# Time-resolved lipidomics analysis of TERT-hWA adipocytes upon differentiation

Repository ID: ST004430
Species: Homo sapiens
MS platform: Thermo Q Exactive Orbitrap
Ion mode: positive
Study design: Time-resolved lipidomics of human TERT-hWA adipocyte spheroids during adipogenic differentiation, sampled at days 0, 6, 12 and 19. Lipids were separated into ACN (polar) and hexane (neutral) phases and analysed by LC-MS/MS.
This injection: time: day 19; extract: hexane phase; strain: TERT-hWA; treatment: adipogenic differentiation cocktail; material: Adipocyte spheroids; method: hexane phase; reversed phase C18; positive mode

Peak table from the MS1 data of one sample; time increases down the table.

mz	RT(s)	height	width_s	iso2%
828.8076	1193	9.6e4	38	-
771.6490	1193	9.1e4	35	-
475.4146	1193	8.7e4	48	-
626.8436	1193	8.3e4	38	-
301.9003	1193	7.0e4	27	-
299.1464	1193	6.8e4	35	-
264.9283	1193	6.4e4	35	-
335.2212	1193	6.4e4	54	-
284.9932	1193	6.4e4	30	-
684.8036	1193	6.1e4	27	-
709.8265	1193	5.8e4	24	-
268.1754	1193	5.6e4	19	-
350.9870	1193	5.5e4	13	-
752.7925	1193	5.1e4	21	-
557.4460	1193	4.9e4	16	-
310.9129	1193	4.9e4	24	-
624.8481	1195	2.4e5	51	-
284.9100	1195	2.4e5	40	-
478.8438	1195	1.8e5	35	-
412.8533	1195	1.4e5	38	-
393.2978	1195	1.3e5	24	-
344.8658	1195	1.0e5	40	-
685.4369	1195	1.0e5	29	-
553.4600	1195	9.7e4	22	-
548.8283	1195	8.7e4	35	-
587.5483	1195	8.1e4	32	-
626.2358	1195	7.4e4	35	-
813.6392	1195	7.3e4	19	-
641.8386	1195	7.1e4	40	-
694.8309	1195	6.6e4	38	-
372.1360	1195	6.2e4	13	-
481.2846	1195	6.0e4	16	-
269.1362	1195	5.8e4	19	-
955.7730	1195	5.7e4	11	-
469.3290	1195	5.4e4	14	-
569.4332	1198	2.1e5	24	-
576.5352	1198	2.0e5	35	-
358.2011	1198	2.0e5	40	-
429.2402	1198	1.9e5	29	-
410.8563	1198	1.9e5	40	-
422.8818	1198	1.9e5	38	-
299.1101	1198	1.8e5	46	-
342.8686	1198	1.6e5	40	-
311.9290	1198	1.5e5	38	-
546.8311	1198	1.5e5	35	-
441.2976	1198	1.3e5	29	-
515.8917	1198	1.3e5	40	-
255.0586	1198	1.3e5	32	-
614.8189	1198	1.2e5	38	-
369.8876	1198	1.2e5	32	-
372.0660	1198	9.4e4	40	-
317.1149	1198	9.1e4	24	-
274.8813	1198	8.6e4	32	-
351.0993	1198	8.5e4	24	-
380.2796	1198	8.1e4	43	-
616.8150	1198	7.8e4	29	-
348.9902	1198	6.9e4	16	-
567.3220	1198	6.0e4	22	-
366.2639	1198	5.9e4	43	-
251.1275	1198	5.9e4	51	-
320.3158	1198	5.8e4	32	-
490.8693	1201	1.4e5	38	-
437.8754	1201	1.4e5	40	-
416.3739	1201	9.2e4	329	-
340.9287	1201	8.7e4	46	-
573.8505	1201	8.7e4	35	-
374.0630	1201	8.6e4	43	-
358.2503	1201	8.5e4	48	-
838.8381	1201	8.4e4	35	-
286.9072	1201	7.9e4	43	-
399.3082	1201	7.7e4	46	-
422.3262	1201	7.5e4	24	-
261.2424	1201	7.2e4	54	-
414.1830	1201	6.9e4	32	-
400.8276	1201	6.6e4	13	-
446.8879	1201	6.5e4	30	-
256.1754	1201	6.4e4	54	-
450.3573	1201	6.3e4	27	-
338.2689	1201	5.7e4	62	-
276.8784	1201	5.6e4	22	-
313.1617	1201	5.4e4	21	-
945.7318	1203	2.5e5	16	-
692.8350	1203	2.0e5	46	-
770.8508	1203	1.4e5	40	-
760.8223	1203	1.3e5	40	-
359.2403	1203	8.1e4	48	-
315.1779	1203	7.8e4	51	-
552.1966	1203	7.3e4	48	-
478.3895	1206	1.9e5	46	-
324.2747	1206	1.5e5	307	-
787.6781	1206	1.3e5	27	-
953.8377	1206	1.1e5	11	-
363.2522	1206	9.3e4	59	-
428.1985	1206	8.6e4	59	-
257.1359	1206	8.3e4	46	-
261.1308	1206	7.1e4	51	-
714.6179	1206	7.1e4	11	-
271.1525	1206	5.9e4	35	-
916.8327	1209	2.6e5	13	-
928.8259	1209	1.2e5	27	-
937.7005	1209	1.1e5	11	-
1083.7038	1209	1.0e5	11	-
990.8714	1209	1.0e5	11	-
560.4233	1209	9.9e4	62	-
1015.7133	1209	9.9e4	11	-
891.7398	1209	7.9e4	19	-
772.2732	1209	7.1e4	32	-
411.1722	1209	7.1e4	46	-
964.7202	1209	6.9e4	11	-
874.7151	1211	2.5e5	13	-
603.5345	1211	1.3e5	13	-
477.3325	1211	9.7e4	67	-
326.2685	1211	4.9e4	27	-
872.7054	1214	2.9e5	19	-
453.3983	1214	1.1e5	499	-
377.3259	1214	8.1e4	40	-
389.2541	1214	6.7e4	24	-
1125.6737	1217	1.8e5	24	-
979.6681	1217	1.8e5	16	83
950.8165	1217	1.6e5	19	-
283.1903	1217	9.1e4	787	-
269.1745	1217	7.7e4	48	-
850.8850	1219	2.6e5	16	-
1047.6553	1219	2.1e5	16	-
313.3661	1219	1.9e5	1308	-
849.5179	1219	1.8e5	13	-
953.8203	1219	1.8e5	13	-
344.2279	1219	1.2e5	561	-
665.4620	1219	1.0e5	56	-
422.2901	1219	7.8e4	24	-
400.2331	1219	7.6e4	56	-
252.1806	1219	6.2e4	37	-
848.5904	1222	3.0e5	16	-
308.2798	1222	2.8e5	1187	-
562.3664	1222	2.5e5	787	-
279.0933	1222	2.3e5	193	-
681.4845	1222	1.6e5	625	-
295.2115	1222	1.3e5	16	-
658.5108	1222	1.3e5	789	-
912.8029	1222	1.3e5	29	-
918.8106	1222	1.2e5	21	-
527.4355	1222	1.2e5	1118	-
273.1385	1222	1.2e5	35	-
441.7885	1222	9.8e4	784	-
285.2981	1222	8.7e4	40	-
462.1463	1222	6.7e4	21	-
485.3584	1222	6.2e4	24	-
328.2481	1222	6.0e4	27	-
504.8503	1222	6.0e4	16	-
432.2804	1222	6.0e4	19	-
857.8274	1225	2.1e5	16	-
439.3829	1225	1.7e5	1115	-
570.5466	1225	1.0e5	13	-
332.2063	1225	9.0e4	54	-
368.2641	1225	6.5e4	64	-
583.3780	1227	9.3e4	256	-
336.3110	1230	2.0e5	1310	-
313.2739	1230	1.6e5	789	-
953.6552	1230	1.5e5	19	-
1021.6400	1230	1.4e5	16	50
497.4244	1230	8.6e4	67	-
319.2840	1230	6.8e4	65	-
1099.6603	1233	1.8e5	16	-
809.1759	1233	1.3e5	14	-
944.8632	1233	1.0e5	16	-
290.2841	1233	8.2e4	131	-
844.7347	1233	7.8e4	40	-
272.2587	1233	7.4e4	795	-
379.2515	1233	7.0e4	38	-
730.5836	1236	2.8e5	19	-
893.7956	1236	1.2e5	16	-
1167.6464	1236	1.1e5	14	-
610.5411	1236	1.1e5	51	-
253.2164	1236	9.8e4	819	-
299.2580	1236	9.5e4	32	-
283.2265	1236	7.5e4	81	-
332.2797	1238	8.8e4	797	-
594.6013	1238	6.4e4	48	-
615.4877	1238	6.2e4	19	-
478.1783	1238	5.7e4	30	-
584.5248	1241	2.5e5	59	-
952.8319	1241	1.3e5	35	-
797.6653	1244	1.9e5	22	-
560.4233	1244	1.1e5	148	-
859.6510	1244	8.2e4	11	-
1005.6559	1244	5.7e4	11	-
838.8384	1246	9.8e4	187	-
644.4953	1246	8.4e4	784	-
322.1864	1246	6.7e4	488	-
811.7162	1249	1.2e5	13	-
893.7595	1249	8.6e4	32	-
883.7152	1252	2.3e5	16	-
947.7391	1252	9.6e4	32	-
954.8435	1252	7.3e4	21	-
355.2814	1252	6.1e4	27	-
812.7610	1254	1.2e5	27	-
577.5393	1254	7.1e4	24	-
684.8033	1254	7.1e4	29	-
800.6830	1257	2.3e5	35	-
815.7105	1257	2.0e5	16	-
437.3463	1257	1.4e5	324	-
770.8517	1257	1.3e5	305	-
780.7445	1257	1.1e5	16	-
296.2072	1257	9.3e4	797	-
256.8505	1257	9.0e4	35	-
750.7939	1257	8.6e4	40	-
651.8668	1257	6.9e4	37	-
762.8212	1257	4.8e4	24	-
851.7119	1260	2.7e5	32	-
921.7304	1260	1.6e5	11	-
553.4598	1260	1.3e5	24	-
559.5175	1260	1.1e5	24	-
587.5490	1260	9.8e4	24	-
815.6532	1260	8.3e4	27	-
708.5127	1260	8.2e4	297	-
301.9003	1260	7.8e4	32	-
641.8381	1260	7.2e4	37	-
425.2148	1260	6.8e4	37	-
450.3579	1260	6.3e4	27	-
634.8770	1262	2.6e5	350	-
857.6998	1262	2.5e5	16	-
841.6682	1262	2.4e5	32	-
702.8644	1262	2.0e5	324	-
760.8230	1262	1.4e5	337	-
441.2977	1262	1.3e5	32	-
317.1148	1262	9.5e4	27	-
685.4363	1262	9.2e4	21	-
372.0664	1262	8.4e4	311	-
261.1099	1262	7.0e4	29	-
269.1363	1262	6.5e4	35	-
348.9902	1262	6.5e4	19	-
567.3216	1262	6.3e4	21	-
638.6563	1262	6.3e4	37	-
709.8258	1262	6.2e4	24	-
818.7812	1262	5.5e4	40	-
402.8246	1262	5.4e4	13	-
499.9049	1262	5.3e4	27	-
274.2011	1262	5.1e4	13	-
569.4334	1265	1.9e5	24	-
393.2978	1265	1.3e5	21	-
694.8324	1265	7.1e4	45	-
299.1467	1265	6.5e4	21	-
400.8275	1265	6.2e4	19	-
624.8482	1268	2.6e5	359	-
358.2009	1268	1.8e5	51	-
429.2403	1268	1.7e5	27	-
255.0587	1268	1.4e5	29	-
986.9110	1268	1.4e5	16	-
351.0993	1268	9.9e4	21	-
374.0634	1268	8.6e4	332	-
378.9008	1268	8.5e4	345	-
408.9165	1268	8.2e4	35	-
975.7605	1268	7.9e4	19	-
358.2505	1268	7.8e4	27	-
573.8502	1268	7.4e4	40	-
414.1831	1268	7.1e4	29	-
422.3263	1268	6.5e4	24	-
427.8467	1268	6.1e4	13	-
944.8643	1268	5.8e4	11	-
557.4455	1268	5.2e4	32	-
277.1412	1268	5.0e4	27	-
777.8123	1268	5.0e4	19	-
692.8357	1270	2.0e5	337	-
933.7883	1270	1.4e5	21	-
828.8109	1270	9.5e4	305	-
477.3331	1270	7.8e4	706	-
448.3504	1270	5.7e4	43	-
959.8818	1270	5.4e4	16	-
914.8170	1273	1.2e5	43	-
836.7367	1273	6.1e4	11	-
434.7802	1273	5.5e4	24	-
1015.8529	1276	1.1e5	13	-
261.1312	1276	8.3e4	289	-
541.4506	1276	4.9e4	16	-
271.1152	1276	4.7e4	32	-
881.6662	1278	1.6e5	16	-
917.8330	1278	1.3e5	48	-
881.8456	1278	1.2e5	13	-
877.0925	1278	1.2e5	13	-
271.2271	1278	8.6e4	736	-
1143.6799	1278	6.6e4	11	-
422.2900	1278	6.4e4	35	-
332.9990	1278	6.0e4	40	-
319.2841	1278	5.9e4	43	-
330.3002	1278	5.6e4	24	-
1017.7323	1281	2.9e5	16	-
992.8862	1281	2.4e5	16	24
1085.7198	1281	2.1e5	16	-
859.7725	1281	2.0e5	11	41
268.2121	1281	1.7e5	507	-
966.7352	1281	1.4e5	16	-
1075.6865	1281	1.2e5	16	-
1007.7048	1281	1.1e5	11	-
750.5595	1281	1.1e5	725	-
980.8443	1281	9.4e4	13	-
1153.7020	1281	9.3e4	13	-
326.2541	1281	7.5e4	1222	-
286.2379	1284	1.0e5	565	-
386.1517	1284	9.5e4	787	-
304.3000	1284	5.3e4	61	-
832.7775	1287	8.2e4	13	-
256.1758	1287	8.0e4	711	-
516.4262	1287	5.3e4	27	-
310.2228	1289	1.4e5	1249	-
255.1958	1289	1.0e5	1000	-
1076.6920	1289	1.0e5	21	-
881.8251	1292	2.8e5	40	-
850.6531	1292	2.5e5	16	-
954.8415	1292	1.8e5	27	-
851.0691	1292	1.7e5	13	-
850.9424	1292	1.5e5	11	-
1127.6907	1292	1.3e5	19	-
833.7602	1295	2.8e5	16	-
966.8696	1295	2.5e5	19	-
1059.7036	1295	2.3e5	16	-
916.8320	1295	1.7e5	27	-
309.2274	1295	1.5e5	1155	-
1049.6747	1295	1.2e5	13	-
306.2427	1295	1.1e5	424	-
1117.6637	1295	9.7e4	13	-
384.3471	1295	5.4e4	37	-
855.8261	1297	1.3e5	19	-
981.6889	1297	1.0e5	13	-
356.3885	1297	5.2e4	19	-
989.8331	1300	9.5e4	21	-
257.0996	1300	6.4e4	32	-
406.2802	1300	6.3e4	19	-
355.2885	1300	6.3e4	43	-
403.2331	1303	1.2e5	1080	-
368.4255	1303	6.5e4	348	-
262.0505	1305	6.7e4	35	-
272.2224	1305	5.7e4	157	-
894.8477	1308	3.0e5	19	-
834.7921	1308	2.3e5	16	-
895.7729	1310	1.6e5	21	-
824.7060	1310	1.5e5	13	-
839.7477	1310	1.0e5	19	-
963.8192	1310	7.6e4	13	-
355.2819	1310	6.1e4	24	-
258.1703	1310	4.8e4	21	-
869.7002	1318	2.8e5	76	-
330.2195	1318	2.6e5	797	-
843.7420	1318	1.6e5	19	-
841.6677	1318	9.2e4	32	-
446.8885	1318	6.5e4	152	-
268.1755	1318	5.4e4	54	-
808.7780	1321	2.0e5	16	-
813.7322	1321	1.6e5	16	-
869.7572	1324	2.5e5	38	-
956.8661	1324	9.9e4	33	-
951.7799	1324	8.7e4	16	-
958.8775	1324	7.2e4	16	-
358.2509	1324	6.6e4	235	-
285.1312	1324	5.1e4	35	-
843.6848	1326	2.5e5	79	-
709.8263	1329	7.6e4	294	-
684.8042	1329	7.1e4	305	-
604.7908	1329	5.7e4	289	-
283.1517	1329	5.1e4	27	-
842.6719	1329	4.7e4	16	-
262.1652	1332	5.7e4	56	-
961.8214	1332	4.9e4	11	-
558.8577	1335	1.1e5	359	-
651.8675	1335	7.8e4	297	-
325.2210	1335	6.1e4	203	-
359.2050	1335	5.9e4	32	-
447.9048	1338	2.2e5	313	-
583.8798	1338	1.5e5	383	-
626.8452	1338	9.1e4	359	-
363.9301	1338	8.2e4	356	-
896.7995	1338	6.0e4	217	-
406.2808	1338	5.1e4	14	-
389.3464	1338	4.7e4	65	-
464.3743	1340	1.8e5	714	-
696.6080	1340	1.5e5	14	-
573.8509	1340	1.1e5	305	-
313.2357	1340	8.9e4	717	-
818.7820	1340	5.9e4	268	-
557.4459	1340	5.8e4	46	-
830.8060	1340	5.6e4	54	-
330.3006	1340	5.3e4	27	-
422.8823	1343	2.2e5	372	-
546.8321	1343	1.7e5	313	-
682.8070	1343	1.1e5	364	-
616.8164	1343	8.6e4	358	-
420.9688	1343	6.6e4	313	-
646.4599	1343	6.4e4	143	-
531.4780	1343	4.9e4	24	-
298.2460	1343	4.7e4	68	-
414.1836	1346	6.2e4	331	-
719.8550	1346	5.7e4	262	-
594.6029	1346	5.1e4	57	-
750.7946	1348	9.4e4	292	-
300.2900	1351	1.4e5	1321	-
962.9118	1354	1.7e5	14	-
892.8341	1354	1.7e5	24	-
490.8701	1354	1.6e5	316	-
951.7607	1354	9.5e4	11	-
431.9180	1354	8.3e4	300	-
359.2053	1354	5.7e4	181	-
